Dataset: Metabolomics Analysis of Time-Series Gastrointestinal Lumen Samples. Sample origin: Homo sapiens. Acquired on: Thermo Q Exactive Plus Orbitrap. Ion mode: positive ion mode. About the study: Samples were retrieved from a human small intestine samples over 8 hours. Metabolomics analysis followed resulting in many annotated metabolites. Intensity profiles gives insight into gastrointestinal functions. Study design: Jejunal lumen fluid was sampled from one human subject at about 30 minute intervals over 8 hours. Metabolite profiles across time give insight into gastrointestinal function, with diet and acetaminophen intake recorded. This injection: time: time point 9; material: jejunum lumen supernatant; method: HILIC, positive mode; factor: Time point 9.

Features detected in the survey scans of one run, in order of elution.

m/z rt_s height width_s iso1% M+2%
190.0867 307 2.7e5 6 - -
152.0710 308 1.1e6 5 6 -
386.2912 308 7.3e5 3 23 -
103.1313 308 2.0e5 16 - -
343.2965 309 4.9e5 3 - -
111.0556 309 2.5e5 11 - -
437.2445 309 1.9e5 2 - -
74.0966 309 1.5e6 2 8 -
624.4427 309 5.1e5 2 32 -
621.4240 309 4.8e5 2 35 -
219.1260 309 3.4e5 2 - -
168.1236 309 1.9e5 16 - -
214.1023 310 1.1e6 335 - -
166.0868 310 4.8e5 4 - -
384.2754 310 4.2e5 3 25 -
553.4228 310 2.3e6 3 34 8
508.3632 310 2.3e6 3 34 8
525.3912 310 1.8e6 3 26 3
472.3433 310 9.7e5 3 39 -
490.3540 310 6.7e5 3 35 -
512.2690 310 4.3e5 3 - -
530.3468 310 3.6e5 3 32 -
330.2284 310 3.4e5 3 - -
203.1395 310 2.6e5 3 - -
454.3327 310 2.2e5 2 - -
60.0447 311 1.2e6 3 - -
566.4216 311 2.7e5 4 45 -
128.0821 311 2.3e5 3 - -
515.3163 312 6.0e5 5 - -
551.4072 312 2.8e5 4 40 -
392.2555 313 1.9e6 3 22 -
84.0810 313 1.1e6 21 - -
543.3479 313 5.6e5 4 38 -
699.2865 313 5.1e5 3 35 -
520.2720 313 4.6e5 4 28 -
516.3200 313 2.5e5 3 - -
465.3335 314 7.0e5 3 30 -
214.1499 314 6.0e5 10 - -
193.1222 314 6.0e5 2 - -
493.3650 314 5.1e5 5 31 -
214.1127 314 2.1e5 5 - -
136.0761 314 6.9e5 7 8 -
61.0400 314 5.3e5 30 - -
142.0043 314 2.2e5 18 - -
105.0450 314 2.0e5 13 - -
182.1182 315 6.3e5 3 - -
60.0448 315 1.4e6 6 - -
124.0872 315 5.1e5 28 - -
165.0916 315 3.5e5 3 - -
214.0360 316 5.2e5 3 - -
204.1027 316 3.4e5 4 - -
429.3739 316 2.5e5 3 - -
236.1285 316 2.2e5 5 - -
430.2963 316 1.9e5 3 - -
195.1580 317 2.2e5 13 - -
230.1409 317 2.1e5 21 - -
74.0966 318 1.5e6 11 - -
180.1025 318 3.5e5 7 11 -
428.3170 318 3.0e5 2 - -
86.0966 318 6.3e5 3 - -
88.1123 319 2.0e6 16 7 -
102.1280 319 2.0e6 6 - -
717.5925 319 8.5e5 6 47 13
255.1135 319 3.1e5 3 28 -
392.2556 320 6.5e5 3 24 -
112.0509 320 2.7e5 3 - -
209.1291 320 2.1e5 3 - -
60.0448 320 1.2e6 8 - -
84.0810 320 9.8e5 7 - -
214.1431 320 2.2e5 3 - -
114.1608 321 3.2e5 4 - -
331.1662 321 2.6e5 3 - -
186.0767 321 2.3e5 6 - -
142.9968 321 2.0e5 5 - -
144.9826 321 2.2e6 42 - -
247.1672 321 8.2e5 17 11 -
112.1576 321 7.4e5 4 - -
529.2958 321 6.3e5 3 16 -
545.3635 321 4.6e5 3 - -
438.2989 321 4.2e5 3 40 -
114.0916 321 4.2e5 27 - -
867.6477 321 4.1e5 2 40 -
434.3278 321 2.6e5 2 - -
517.3321 321 2.4e5 2 - -
180.1600 321 2.2e5 24 - -
433.3433 321 2.1e5 3 - -
60.0812 321 2.1e5 3 - -
266.1398 321 2.0e5 2 - -
103.8148 321 2.0e5 2 - -
232.0975 321 2.1e6 3 16 -
88.1123 321 1.7e6 4 - -
461.3752 321 5.0e5 3 39 -
512.2691 321 2.9e5 2 - -
244.1916 321 2.2e5 6 - -
431.3854 322 4.6e5 23 - -
91.0545 322 2.0e5 3 - -
208.1339 322 1.9e5 8 - -
259.1482 323 3.2e5 25 - -
102.1281 323 1.8e6 3 - -
146.9807 323 1.1e6 37 - -
514.3212 323 9.0e5 3 29 -
531.3477 323 6.1e5 3 27 -
478.2999 323 6.1e5 3 37 -
496.3106 323 4.5e5 3 - -
497.3867 323 2.3e5 5 - -
559.3797 323 2.3e5 3 - -
115.1233 323 1.9e5 9 - -
88.1123 324 1.7e6 8 - -
288.1927 324 7.2e5 4 - -
92.0371 324 3.5e5 11 - -
589.3035 324 2.9e5 3 - -
508.3766 324 4.8e5 17 - -
481.3286 324 4.7e5 3 - -
509.3595 324 3.4e5 2 - -
472.3047 325 8.5e5 8 - -
253.0940 325 3.9e5 3 - -
103.9558 325 2.9e5 23 - -
443.2301 325 2.1e5 2 - -
551.4072 326 8.5e5 2 35 -
214.0362 326 4.2e5 5 - -
152.1075 326 3.6e5 4 - -
525.3547 326 2.0e5 3 - -
102.1280 326 1.7e6 5 - -
74.0966 326 1.7e6 7 - -
77.0388 326 1.6e6 18 - -
568.3416 326 1.1e6 2 35 -
506.3490 326 9.9e5 2 29 -
214.0325 326 6.6e5 17 - -
219.0844 326 6.3e5 5 - -
402.2863 326 6.0e5 2 25 -
118.0865 326 5.4e5 37 - -
434.3182 326 2.0e5 5 - -
528.3313 326 1.8e5 2 - -
121.9665 327 2.4e5 24 - -
89.0793 327 1.8e5 19 - -
546.3573 327 1.8e6 3 35 -
524.3730 327 1.6e6 2 32 5
188.0936 327 7.9e5 2 - -
214.1463 327 6.8e5 17 12 -
214.0298 327 4.4e5 9 16 -
528.3006 327 4.1e5 5 39 -
473.3081 327 2.9e5 7 13 -
105.0450 327 2.1e5 10 - -
214.0711 328 2.8e5 8 - -
60.0447 328 1.1e6 10 - -
137.0714 328 4.4e5 24 - -
74.0966 329 1.6e6 7 5 -
542.3256 329 5.1e5 2 27 -
95.0606 329 2.3e5 3 - -
494.3603 329 1.8e5 8 - -
72.0810 329 2.2e6 3 6 -
510.3568 329 2.0e6 3 30 6
72.0810 330 2.1e6 2 6 -
102.1280 330 1.4e6 13 - -
234.1357 330 3.6e5 3 - -
152.0711 330 1.9e5 3 - -
499.3041 330 3.8e5 2 - -
184.0740 330 3.7e5 3 - -
546.3681 331 5.6e5 2 - -
124.0828 331 2.5e5 2 - -
116.3195 331 2.9e5 3 - -
499.3216 331 2.8e5 4 - -
93.0701 331 2.0e5 2 - -
129.3305 332 1.2e6 3 - -
116.0686 332 1.1e6 3 13 -
91.0545 332 1.0e6 3 - -
558.3588 332 8.2e5 3 35 -
129.3335 332 7.7e5 3 - -
105.0702 332 7.1e5 3 - -
116.0713 332 6.3e5 3 - -
126.0223 332 6.1e5 3 - -
125.0766 332 5.6e5 3 - -
120.5712 332 5.2e5 3 - -
129.5813 332 3.5e5 3 - -
128.0623 332 3.1e5 2 - -
120.5740 332 3.1e5 3 - -
125.3247 332 2.7e5 3 - -
145.1016 332 2.6e5 2 - -
115.0545 332 2.5e5 2 - -
131.0858 332 2.5e5 2 - -
129.0701 332 2.4e5 2 - -
107.0858 332 2.2e5 2 - -
339.2694 332 2.1e5 2 - -
129.5842 332 1.9e5 3 - -
503.3033 332 1.0e6 3 - -
125.0738 332 9.5e5 3 - -
119.0858 332 4.1e5 3 - -
545.3637 333 2.0e6 5 - -
494.3254 333 1.9e6 2 24 -
378.2398 333 2.4e5 2 - -
593.3352 333 1.6e6 3 40 -
498.2898 333 4.5e5 3 43 -
131.0905 333 3.8e5 2 - -
515.3162 333 3.2e5 2 - -
400.2818 333 2.7e5 2 - -
131.0936 333 2.4e5 2 - -
74.0966 334 1.6e6 5 - -
741.2784 334 1.1e6 3 46 -
480.2791 334 3.2e5 3 - -
168.1235 334 1.8e5 5 - -
